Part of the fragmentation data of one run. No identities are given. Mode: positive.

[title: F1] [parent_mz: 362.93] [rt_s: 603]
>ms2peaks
81.24 (int. 9)
149.02 (int. 9)
158.96 (int. 69)
226.95 (int. 100)
227.95 (int. 10)
249.91 (int. 8)
267.17 (int. 9)
296.16 (int. 10)
312.09 (int. 8)
360.24 (int. 13)
361.15 (int. 13)
361.24 (int. 26)
362.70 (int. 14)
363.15 (int. 14)

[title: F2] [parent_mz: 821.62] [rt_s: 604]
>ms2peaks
158.96 (int. 15)
226.95 (int. 30)
351.16 (int. 8)
352.86 (int. 9)
362.91 (int. 8)
465.21 (int. 9)
498.91 (int. 8)
515.91 (int. 7)
541.83 (int. 7)
613.91 (int. 7)
818.55 (int. 12)
819.62 (int. 11)
821.50 (int. 7)
821.60 (int. 100)

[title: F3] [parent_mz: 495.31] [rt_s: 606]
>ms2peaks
158.97 (int. 2)
226.95 (int. 15)
294.94 (int. 2)
307.87 (int. 1)
362.93 (int. 3)
413.28 (int. 1)
430.91 (int. 2)
458.94 (int. 2)
473.32 (int. 2)
492.55 (int. 2)
493.29 (int. 1)
493.55 (int. 1)
495.30 (int. 100)
495.57 (int. 2)

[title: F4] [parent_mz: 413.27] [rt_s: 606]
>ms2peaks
283.18 (int. 7)
292.70 (int. 7)
301.14 (int. 9)
315.02 (int. 8)
346.91 (int. 8)
354.32 (int. 8)
371.18 (int. 11)
375.18 (int. 7)
376.78 (int. 7)
410.21 (int. 9)
410.47 (int. 26)
411.31 (int. 7)
413.06 (int. 7)
413.27 (int. 100)

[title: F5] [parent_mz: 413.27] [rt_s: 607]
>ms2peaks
62.48 (int. 8)
109.10 (int. 19)
132.43 (int. 10)
174.14 (int. 9)
186.22 (int. 12)
189.01 (int. 9)
205.45 (int. 11)
302.14 (int. 9)
303.14 (int. 9)
410.47 (int. 23)
411.49 (int. 15)
413.21 (int. 18)
413.27 (int. 100)
413.32 (int. 14)

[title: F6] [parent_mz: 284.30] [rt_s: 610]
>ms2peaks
89.79 (int. 1)
174.63 (int. 1)
185.24 (int. 2)
201.13 (int. 1)
202.04 (int. 1)
215.06 (int. 1)
237.22 (int. 1)
241.20 (int. 1)
243.88 (int. 2)
249.25 (int. 1)
249.88 (int. 1)
259.12 (int. 2)
266.28 (int. 1)
284.29 (int. 100)

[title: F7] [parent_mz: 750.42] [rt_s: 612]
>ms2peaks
135.01 (int. 4)
584.09 (int. 5)
653.32 (int. 4)
655.31 (int. 4)
690.86 (int. 4)
694.35 (int. 4)
709.38 (int. 100)
710.38 (int. 44)
710.64 (int. 4)
711.38 (int. 50)
712.38 (int. 18)
713.39 (int. 6)
746.85 (int. 5)
747.41 (int. 5)

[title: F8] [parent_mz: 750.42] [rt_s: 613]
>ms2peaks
226.95 (int. 7)
254.99 (int. 4)
693.35 (int. 8)
694.36 (int. 5)
695.35 (int. 6)
696.34 (int. 5)
709.38 (int. 100)
710.39 (int. 47)
710.51 (int. 5)
711.38 (int. 55)
712.38 (int. 22)
713.38 (int. 5)
746.85 (int. 6)
750.41 (int. 7)

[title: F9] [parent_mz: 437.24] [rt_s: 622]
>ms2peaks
129.99 (int. 8)
144.08 (int. 8)
184.89 (int. 14)
197.99 (int. 8)
252.88 (int. 10)
256.58 (int. 9)
320.87 (int. 8)
371.83 (int. 9)
376.21 (int. 9)
390.19 (int. 8)
406.23 (int. 16)
434.29 (int. 11)
435.25 (int. 11)
437.24 (int. 100)

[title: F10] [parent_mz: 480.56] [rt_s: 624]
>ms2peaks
158.96 (int. 3)
226.96 (int. 5)
258.09 (int. 3)
322.31 (int. 3)
391.22 (int. 3)
392.23 (int. 2)
441.29 (int. 4)
467.84 (int. 3)
477.14 (int. 3)
478.50 (int. 3)
478.53 (int. 3)
480.27 (int. 3)
480.55 (int. 100)
480.73 (int. 3)

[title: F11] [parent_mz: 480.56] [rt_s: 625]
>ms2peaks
184.23 (int. 3)
188.91 (int. 3)
226.95 (int. 4)
245.15 (int. 4)
257.22 (int. 3)
324.13 (int. 3)
391.22 (int. 3)
432.30 (int. 3)
445.28 (int. 3)
454.58 (int. 3)
477.30 (int. 4)
478.28 (int. 5)
480.55 (int. 100)
480.81 (int. 3)

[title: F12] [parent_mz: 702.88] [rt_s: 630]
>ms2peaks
106.97 (int. 7)
158.96 (int. 13)
226.95 (int. 60)
252.88 (int. 6)
254.88 (int. 6)
294.94 (int. 8)
362.93 (int. 27)
401.94 (int. 7)
430.91 (int. 100)
431.92 (int. 17)
442.87 (int. 6)
498.90 (int. 20)
499.91 (int. 6)
566.89 (int. 14)

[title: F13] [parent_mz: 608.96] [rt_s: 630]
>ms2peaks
95.22 (int. 51)
130.00 (int. 53)
158.96 (int. 53)
173.15 (int. 60)
187.90 (int. 64)
197.98 (int. 57)
243.19 (int. 51)
430.91 (int. 52)
470.81 (int. 52)
506.70 (int. 53)
600.45 (int. 59)
606.42 (int. 90)
606.53 (int. 97)
608.76 (int. 100)

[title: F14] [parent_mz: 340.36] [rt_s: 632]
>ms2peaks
85.66 (int. 7)
114.12 (int. 6)
135.00 (int. 7)
147.07 (int. 6)
151.16 (int. 7)
265.14 (int. 6)
267.26 (int. 7)
295.16 (int. 7)
296.30 (int. 6)
330.20 (int. 6)
340.18 (int. 12)
340.36 (int. 100)

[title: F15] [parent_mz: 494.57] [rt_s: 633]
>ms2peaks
141.75 (int. 4)
177.11 (int. 5)
226.95 (int. 14)
242.29 (int. 5)
244.84 (int. 4)
270.31 (int. 4)
362.91 (int. 4)
423.23 (int. 5)
456.32 (int. 4)
487.30 (int. 5)
491.30 (int. 6)
492.31 (int. 7)
492.55 (int. 6)
494.57 (int. 100)

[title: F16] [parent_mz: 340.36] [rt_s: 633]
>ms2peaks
95.08 (int. 11)
103.22 (int. 10)
166.97 (int. 9)
240.23 (int. 8)
256.85 (int. 13)
293.49 (int. 9)
296.18 (int. 9)
296.25 (int. 7)
310.16 (int. 9)
338.34 (int. 10)
340.18 (int. 10)
340.23 (int. 8)
340.36 (int. 100)
340.69 (int. 12)

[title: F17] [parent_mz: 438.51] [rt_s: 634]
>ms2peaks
90.86 (int. 10)
137.05 (int. 7)
300.97 (int. 9)
300.99 (int. 10)
301.16 (int. 8)
315.16 (int. 9)
360.31 (int. 9)
371.16 (int. 32)
377.06 (int. 8)
412.13 (int. 8)
435.88 (int. 6)
438.24 (int. 9)
438.50 (int. 100)
438.58 (int. 11)

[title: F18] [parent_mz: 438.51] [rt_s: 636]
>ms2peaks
111.13 (int. 3)
227.13 (int. 4)
248.90 (int. 4)
287.35 (int. 3)
288.92 (int. 4)
320.86 (int. 4)
371.16 (int. 5)
372.17 (int. 5)
375.01 (int. 4)
397.02 (int. 3)
408.35 (int. 4)
413.73 (int. 4)
438.24 (int. 10)
438.50 (int. 100)

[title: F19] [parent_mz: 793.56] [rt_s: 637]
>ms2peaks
226.95 (int. 17)
264.26 (int. 7)
306.20 (int. 8)
320.86 (int. 13)
442.30 (int. 8)
508.55 (int. 7)
537.30 (int. 8)
592.81 (int. 14)
660.80 (int. 15)
709.39 (int. 11)
710.37 (int. 8)
728.79 (int. 9)
791.51 (int. 8)
793.55 (int. 100)

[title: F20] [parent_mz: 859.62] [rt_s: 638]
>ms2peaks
226.95 (int. 28)
253.89 (int. 9)
288.92 (int. 8)
316.16 (int. 7)
320.86 (int. 7)
352.91 (int. 8)
438.51 (int. 11)
439.51 (int. 11)
441.30 (int. 100)
442.30 (int. 20)
443.30 (int. 11)
495.56 (int. 8)
855.57 (int. 7)
859.53 (int. 13)

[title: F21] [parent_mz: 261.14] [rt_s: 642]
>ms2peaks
84.91 (int. 2)
90.34 (int. 2)
93.42 (int. 2)
137.94 (int. 2)
169.19 (int. 2)
191.00 (int. 2)
201.68 (int. 2)
212.87 (int. 2)
252.16 (int. 2)
259.03 (int. 2)
259.11 (int. 4)
259.15 (int. 2)
259.28 (int. 3)
261.13 (int. 100)

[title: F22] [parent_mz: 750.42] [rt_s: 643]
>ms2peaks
226.95 (int. 3)
693.35 (int. 3)
709.38 (int. 100)
710.38 (int. 43)
711.38 (int. 48)
712.38 (int. 20)
750.41 (int. 3)

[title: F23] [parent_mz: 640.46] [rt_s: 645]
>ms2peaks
120.99 (int. 12)
173.15 (int. 13)
226.95 (int. 19)
231.20 (int. 14)
283.26 (int. 13)
298.88 (int. 16)
312.30 (int. 13)
325.36 (int. 12)
405.00 (int. 15)
625.62 (int. 15)
637.45 (int. 16)
638.63 (int. 17)
640.44 (int. 100)
640.59 (int. 12)

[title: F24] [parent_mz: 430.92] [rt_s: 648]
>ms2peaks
158.96 (int. 9)
226.95 (int. 100)
227.95 (int. 6)
252.88 (int. 3)
320.86 (int. 4)
362.92 (int. 9)
363.92 (int. 3)
427.29 (int. 4)
428.22 (int. 6)
429.27 (int. 3)
429.32 (int. 11)
431.26 (int. 4)

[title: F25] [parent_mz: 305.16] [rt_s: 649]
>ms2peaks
95.11 (int. 7)
107.08 (int. 7)
135.06 (int. 8)
158.97 (int. 9)
172.09 (int. 8)
180.73 (int. 7)
221.98 (int. 7)
235.05 (int. 8)
235.12 (int. 7)
255.62 (int. 7)
259.86 (int. 10)
303.20 (int. 9)
305.16 (int. 100)
305.30 (int. 11)

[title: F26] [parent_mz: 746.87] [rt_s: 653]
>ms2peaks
226.95 (int. 5)
412.15 (int. 5)
451.04 (int. 5)
454.87 (int. 5)
540.90 (int. 5)
693.34 (int. 7)
693.35 (int. 9)
694.34 (int. 7)
695.36 (int. 5)
709.38 (int. 100)
710.38 (int. 32)
711.37 (int. 23)
744.84 (int. 6)
746.85 (int. 11)

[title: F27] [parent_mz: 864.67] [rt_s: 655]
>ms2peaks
226.95 (int. 14)
250.88 (int. 5)
252.88 (int. 5)
265.96 (int. 6)
320.87 (int. 7)
376.20 (int. 6)
430.92 (int. 6)
444.32 (int. 9)
444.85 (int. 9)
588.52 (int. 6)
753.54 (int. 6)
861.54 (int. 8)
862.06 (int. 6)
864.65 (int. 100)

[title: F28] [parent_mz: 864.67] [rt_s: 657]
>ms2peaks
210.98 (int. 3)
226.95 (int. 7)
362.92 (int. 4)
368.74 (int. 3)
430.92 (int. 4)
566.90 (int. 4)
592.80 (int. 3)
657.85 (int. 2)
660.81 (int. 3)
668.42 (int. 3)
728.79 (int. 4)
862.57 (int. 3)
864.56 (int. 4)
864.65 (int. 100)

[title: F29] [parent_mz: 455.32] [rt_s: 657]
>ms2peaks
226.94 (int. 9)
252.87 (int. 9)
287.08 (int. 8)
338.92 (int. 9)
339.35 (int. 8)
340.68 (int. 10)
389.18 (int. 10)
413.26 (int. 8)
432.78 (int. 9)
452.52 (int. 8)
453.28 (int. 9)
453.79 (int. 9)
455.09 (int. 10)
455.31 (int. 100)

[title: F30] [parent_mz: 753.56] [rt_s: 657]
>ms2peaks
226.95 (int. 10)
266.52 (int. 9)
461.92 (int. 8)
621.43 (int. 9)
693.36 (int. 11)
694.34 (int. 9)
709.38 (int. 100)
709.62 (int. 9)
710.38 (int. 71)
711.38 (int. 82)
712.38 (int. 54)
713.38 (int. 12)
714.38 (int. 9)
753.54 (int. 83)

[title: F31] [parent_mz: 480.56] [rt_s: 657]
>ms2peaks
117.83 (int. 6)
150.11 (int. 7)
184.90 (int. 7)
228.27 (int. 7)
268.10 (int. 9)
385.72 (int. 8)
410.11 (int. 6)
433.31 (int. 7)
441.30 (int. 20)
442.38 (int. 9)
463.80 (int. 8)
477.39 (int. 7)
478.21 (int. 7)
480.55 (int. 100)

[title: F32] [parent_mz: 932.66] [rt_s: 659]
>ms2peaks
226.95 (int. 21)
252.88 (int. 13)
279.15 (int. 10)
368.19 (int. 10)
495.56 (int. 22)
660.83 (int. 12)
714.43 (int. 12)
728.78 (int. 11)
864.65 (int. 100)
864.73 (int. 14)
865.65 (int. 77)
866.64 (int. 17)
887.62 (int. 10)
929.80 (int. 13)

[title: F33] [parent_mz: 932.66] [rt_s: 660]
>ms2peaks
226.95 (int. 22)
317.93 (int. 11)
354.99 (int. 11)
430.91 (int. 14)
488.89 (int. 15)
494.58 (int. 14)
495.57 (int. 12)
622.83 (int. 11)
864.65 (int. 100)
865.65 (int. 70)
866.65 (int. 19)
886.64 (int. 14)
929.64 (int. 15)
932.64 (int. 20)

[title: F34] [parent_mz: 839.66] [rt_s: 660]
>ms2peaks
226.95 (int. 40)
262.25 (int. 25)
263.23 (int. 13)
280.26 (int. 24)
362.93 (int. 12)
430.92 (int. 16)
566.90 (int. 17)
662.60 (int. 33)
663.61 (int. 12)
680.62 (int. 100)
681.62 (int. 32)
682.63 (int. 12)
772.49 (int. 12)
839.64 (int. 55)

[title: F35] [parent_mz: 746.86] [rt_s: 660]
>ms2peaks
179.02 (int. 8)
200.95 (int. 11)
226.95 (int. 14)
247.21 (int. 7)
426.79 (int. 7)
478.22 (int. 8)
494.56 (int. 12)
524.82 (int. 8)
566.92 (int. 10)
709.38 (int. 100)
710.38 (int. 38)
711.37 (int. 10)
743.53 (int. 7)
746.84 (int. 14)

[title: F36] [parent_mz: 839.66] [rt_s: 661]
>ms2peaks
226.95 (int. 22)
262.25 (int. 9)
280.26 (int. 9)
362.93 (int. 6)
430.92 (int. 16)
498.91 (int. 6)
566.89 (int. 17)
662.61 (int. 11)
680.62 (int. 100)
681.62 (int. 49)
682.63 (int. 7)
702.87 (int. 13)
770.84 (int. 8)
839.64 (int. 41)

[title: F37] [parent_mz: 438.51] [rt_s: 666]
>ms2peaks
169.61 (int. 1)
272.70 (int. 1)
273.59 (int. 1)
293.87 (int. 1)
320.86 (int. 1)
371.17 (int. 3)
372.17 (int. 1)
420.27 (int. 2)
435.39 (int. 1)
436.21 (int. 1)
436.34 (int. 1)
438.24 (int. 6)
438.39 (int. 1)
438.50 (int. 100)

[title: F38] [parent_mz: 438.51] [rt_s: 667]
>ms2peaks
167.03 (int. 1)
214.25 (int. 3)
283.04 (int. 1)
300.16 (int. 1)
301.17 (int. 2)
337.40 (int. 1)
362.34 (int. 1)
371.16 (int. 3)
371.82 (int. 1)
372.96 (int. 1)
436.34 (int. 3)
438.24 (int. 6)
438.50 (int. 100)
438.78 (int. 2)

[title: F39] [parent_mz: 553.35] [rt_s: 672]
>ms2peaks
200.10 (int. 5)
270.28 (int. 5)
278.28 (int. 6)
315.15 (int. 5)
441.22 (int. 14)
497.28 (int. 100)
498.28 (int. 23)
534.53 (int. 5)
550.63 (int. 9)
551.35 (int. 18)
551.62 (int. 7)
553.38 (int. 15)
553.42 (int. 6)
553.46 (int. 10)

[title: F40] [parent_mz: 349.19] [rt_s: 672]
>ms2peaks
129.99 (int. 6)
160.13 (int. 7)
233.28 (int. 6)
253.06 (int. 7)
279.10 (int. 9)
280.99 (int. 7)
283.37 (int. 6)
303.50 (int. 6)
347.17 (int. 10)
347.20 (int. 9)
348.87 (int. 6)
349.18 (int. 100)
349.23 (int. 7)

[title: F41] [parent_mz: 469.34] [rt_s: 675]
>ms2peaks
172.11 (int. 7)
185.08 (int. 8)
200.95 (int. 14)
226.95 (int. 11)
265.96 (int. 38)
447.49 (int. 8)
449.80 (int. 9)
466.53 (int. 31)
467.21 (int. 7)
467.25 (int. 10)
467.30 (int. 13)
467.54 (int. 13)
467.83 (int. 8)
469.33 (int. 100)

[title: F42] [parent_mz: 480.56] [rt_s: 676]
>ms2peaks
64.69 (int. 6)
226.15 (int. 6)
226.95 (int. 11)
299.99 (int. 6)
330.44 (int. 6)
343.13 (int. 6)
372.44 (int. 8)
436.97 (int. 7)
441.30 (int. 12)
463.52 (int. 7)
467.23 (int. 6)
478.28 (int. 6)
478.50 (int. 5)
480.55 (int. 100)

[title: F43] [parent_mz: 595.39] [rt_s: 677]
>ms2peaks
86.27 (int. 10)
95.09 (int. 12)
158.96 (int. 18)
184.89 (int. 17)
226.95 (int. 39)
294.94 (int. 12)
371.16 (int. 10)
492.55 (int. 10)
525.28 (int. 17)
531.02 (int. 10)
538.60 (int. 13)
593.37 (int. 12)
595.38 (int. 100)
595.46 (int. 10)

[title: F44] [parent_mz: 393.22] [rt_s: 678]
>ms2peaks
134.09 (int. 6)
158.96 (int. 16)
160.96 (int. 6)
167.04 (int. 6)
226.95 (int. 14)
322.86 (int. 7)
347.80 (int. 7)
362.69 (int. 8)
390.18 (int. 6)
391.20 (int. 6)
391.23 (int. 8)
391.28 (int. 4)
393.21 (int. 100)
393.29 (int. 10)

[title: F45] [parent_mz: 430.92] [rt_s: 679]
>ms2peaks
158.96 (int. 15)
226.95 (int. 100)
227.96 (int. 8)
231.09 (int. 3)
362.93 (int. 4)
429.33 (int. 16)
429.37 (int. 3)

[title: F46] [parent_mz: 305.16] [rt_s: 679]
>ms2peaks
188.98 (int. 6)
196.58 (int. 6)
213.24 (int. 5)
215.05 (int. 5)
232.17 (int. 6)
235.14 (int. 6)
257.04 (int. 6)
289.14 (int. 5)
303.11 (int. 5)
303.15 (int. 5)
303.22 (int. 5)
305.12 (int. 5)
305.16 (int. 100)
305.20 (int. 16)

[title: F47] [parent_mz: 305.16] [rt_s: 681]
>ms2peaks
67.67 (int. 7)
128.95 (int. 7)
159.93 (int. 6)
194.59 (int. 7)
209.08 (int. 8)
229.28 (int. 6)
236.32 (int. 9)
251.62 (int. 7)
303.11 (int. 5)
303.14 (int. 11)
303.18 (int. 6)
303.61 (int. 9)
305.16 (int. 100)

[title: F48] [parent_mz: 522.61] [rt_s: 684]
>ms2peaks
252.87 (int. 17)
254.28 (int. 12)
268.29 (int. 9)
270.31 (int. 10)
273.18 (int. 12)
282.31 (int. 14)
320.86 (int. 13)
469.36 (int. 11)
480.51 (int. 27)
519.47 (int. 11)
520.30 (int. 10)
520.83 (int. 13)
522.40 (int. 10)
522.60 (int. 100)

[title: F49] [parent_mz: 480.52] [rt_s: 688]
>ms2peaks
115.08 (int. 2)
137.56 (int. 2)
149.02 (int. 2)
181.17 (int. 2)
210.83 (int. 2)
228.23 (int. 3)
256.26 (int. 7)
257.27 (int. 3)
427.90 (int. 3)
441.30 (int. 8)
477.28 (int. 3)
477.31 (int. 3)
478.27 (int. 2)
480.52 (int. 100)

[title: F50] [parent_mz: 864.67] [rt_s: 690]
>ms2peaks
174.95 (int. 10)
200.95 (int. 8)
226.99 (int. 8)
283.26 (int. 8)
337.05 (int. 8)
362.92 (int. 10)
386.24 (int. 10)
498.91 (int. 9)
583.87 (int. 8)
621.45 (int. 9)
805.31 (int. 8)
861.55 (int. 14)
864.53 (int. 8)
864.65 (int. 100)

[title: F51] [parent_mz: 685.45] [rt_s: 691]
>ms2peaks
173.16 (int. 8)
185.14 (int. 7)
226.95 (int. 19)
243.95 (int. 7)
272.20 (int. 9)
279.16 (int. 8)
297.29 (int. 7)
300.29 (int. 7)
320.86 (int. 7)
621.45 (int. 26)
662.79 (int. 7)
683.43 (int. 100)
685.37 (int. 12)
685.43 (int. 33)

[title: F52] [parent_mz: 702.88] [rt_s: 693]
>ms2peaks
158.96 (int. 13)
226.95 (int. 55)
294.94 (int. 9)
362.93 (int. 36)
430.91 (int. 100)
498.90 (int. 22)
566.89 (int. 17)
634.88 (int. 7)
698.48 (int. 11)
698.99 (int. 37)
699.49 (int. 41)
699.57 (int. 6)
699.99 (int. 22)
702.53 (int. 9)

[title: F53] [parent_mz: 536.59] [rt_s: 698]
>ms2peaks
242.84 (int. 7)
266.97 (int. 7)
284.29 (int. 9)
285.30 (int. 8)
336.92 (int. 8)
341.36 (int. 8)
353.83 (int. 10)
469.80 (int. 10)
493.56 (int. 7)
533.35 (int. 7)
533.45 (int. 7)
534.22 (int. 7)
534.33 (int. 8)
536.57 (int. 100)

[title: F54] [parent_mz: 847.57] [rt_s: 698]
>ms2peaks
158.96 (int. 8)
159.73 (int. 9)
226.95 (int. 30)
280.26 (int. 8)
339.29 (int. 9)
483.35 (int. 8)
497.31 (int. 17)
523.32 (int. 26)
619.05 (int. 8)
779.56 (int. 100)
780.57 (int. 53)
781.56 (int. 19)
781.57 (int. 13)
844.62 (int. 8)

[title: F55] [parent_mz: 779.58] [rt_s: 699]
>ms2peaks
226.95 (int. 3)
243.09 (int. 3)
265.26 (int. 1)
313.28 (int. 2)
339.29 (int. 2)
430.91 (int. 2)
497.30 (int. 6)
498.31 (int. 3)
523.32 (int. 10)
524.32 (int. 3)
775.88 (int. 2)
779.46 (int. 2)
779.56 (int. 100)
779.79 (int. 1)

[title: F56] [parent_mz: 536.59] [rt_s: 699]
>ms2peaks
158.96 (int. 8)
239.83 (int. 9)
270.31 (int. 9)
284.29 (int. 26)
286.29 (int. 10)
325.35 (int. 8)
441.28 (int. 8)
478.40 (int. 8)
494.45 (int. 10)
494.53 (int. 10)
520.95 (int. 9)
534.84 (int. 11)
536.33 (int. 9)
536.58 (int. 100)

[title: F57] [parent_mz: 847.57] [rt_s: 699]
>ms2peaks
107.08 (int. 6)
226.95 (int. 13)
313.27 (int. 7)
362.92 (int. 6)
440.11 (int. 7)
523.32 (int. 11)
681.62 (int. 9)
779.56 (int. 100)
780.57 (int. 71)
781.56 (int. 21)
801.56 (int. 8)
844.61 (int. 13)
845.52 (int. 8)
847.58 (int. 7)

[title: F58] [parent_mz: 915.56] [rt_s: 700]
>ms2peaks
158.97 (int. 13)
158.99 (int. 12)
226.95 (int. 19)
281.96 (int. 11)
434.90 (int. 12)
494.57 (int. 25)
498.31 (int. 21)
624.27 (int. 11)
779.56 (int. 100)
780.57 (int. 88)
781.57 (int. 14)
782.56 (int. 13)
911.60 (int. 11)
915.68 (int. 13)

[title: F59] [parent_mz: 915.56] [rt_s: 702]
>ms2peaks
132.98 (int. 9)
158.98 (int. 8)
226.95 (int. 10)
227.95 (int. 10)
255.04 (int. 10)
265.96 (int. 11)
495.58 (int. 11)
501.34 (int. 11)
523.33 (int. 12)
779.56 (int. 100)
780.57 (int. 22)
781.57 (int. 21)
782.56 (int. 9)
915.70 (int. 9)

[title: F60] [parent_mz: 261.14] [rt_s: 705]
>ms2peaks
52.64 (int. 2)
80.55 (int. 1)
98.98 (int. 2)
99.79 (int. 2)
127.04 (int. 2)
156.15 (int. 1)
210.35 (int. 1)
232.19 (int. 2)
259.03 (int. 1)
259.08 (int. 2)
259.12 (int. 2)
259.29 (int. 1)
261.13 (int. 100)
261.18 (int. 3)

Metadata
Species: Cyanobacteria
Instrument: maXis
Preparation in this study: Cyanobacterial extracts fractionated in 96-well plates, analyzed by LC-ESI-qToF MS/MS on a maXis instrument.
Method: LC-ESI-qToF MS/MS, maXis
Data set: Cyanobacteria
MassIVE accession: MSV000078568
